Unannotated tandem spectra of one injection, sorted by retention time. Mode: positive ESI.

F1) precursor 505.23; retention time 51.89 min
	138.9857|9038
	155.0025|5493
	169.1364|4734
	177.0915|6416
	194.9951|10000
	209.1184|5010
	212.9519|4678
	237.1166|3623
	249.0676|8462
	281.1685|3450

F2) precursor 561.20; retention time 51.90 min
	195.0564|2393
	201.1147|589
	213.0652|941
	269.1318|3223
	287.1840|930
	361.2256|9268
	481.1965|10000
	498.2411|1111
	499.2687|821
	543.2960|5830

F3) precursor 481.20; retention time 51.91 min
	138.9875|1986
	195.0323|10000
	213.0233|908
	269.1296|2430

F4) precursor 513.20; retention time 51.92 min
	313.2469|7866
	433.2396|10000
	495.1772|2312

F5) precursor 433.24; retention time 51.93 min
	139.0255|9604
	176.9555|10000
	195.0196|2773
	239.1554|424
	295.2694|1288

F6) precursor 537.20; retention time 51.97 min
	281.0406|643
	337.2981|7891
	338.3013|1016
	457.2324|10000
	458.2806|1405
	473.2564|1211
	474.1889|3533
	518.5500|972
	519.2195|3110
	520.1006|698

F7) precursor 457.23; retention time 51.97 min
	139.0195|10000
	147.1278|1191
	149.0087|1083
	154.8708|1771
	176.9942|9395
	194.9631|5229
	263.0048|1571
	285.2314|2155
	303.2228|5781
	319.2846|1830

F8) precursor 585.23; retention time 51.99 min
	195.1021|1052
	385.2114|6348
	386.2825|1187
	505.2092|10000
	506.2096|2172
	521.2275|774
	522.2592|3499
	523.2762|1064
	567.1867|5107
	568.2849|1011

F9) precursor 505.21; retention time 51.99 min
	138.8973|1394
	157.0924|1671
	169.1913|1942
	177.0545|2817
	195.0346|10000
	211.2678|1396
	222.9009|1603
	237.1960|2128
	249.1305|2172
	267.1961|1372

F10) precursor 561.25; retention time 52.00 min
	195.0470|2169
	213.0570|1006
	269.1693|3420
	287.2724|908
	361.2260|9336
	481.1559|10000
	482.1893|989
	498.2766|970
	499.2842|1075
	543.2018|5469

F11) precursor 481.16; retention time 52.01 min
	138.9984|1556
	171.0690|430
	194.9545|10000
	212.9960|879
	269.2255|3337

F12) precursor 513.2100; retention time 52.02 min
	313.2382|7622
	433.2318|10000
	495.1747|2179

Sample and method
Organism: Ostreococcus marinus
MS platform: LTQ XL
Preparation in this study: Total lipid extracts of phytoplankton cultures analysed by LC-MS on an LTQ XL in positive ion mode.
This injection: extract: total lipid extract; method: LTQ XL, positive mode
Study: Eukaryotic marine phytoplankton cultures total lipid extracts positive mode
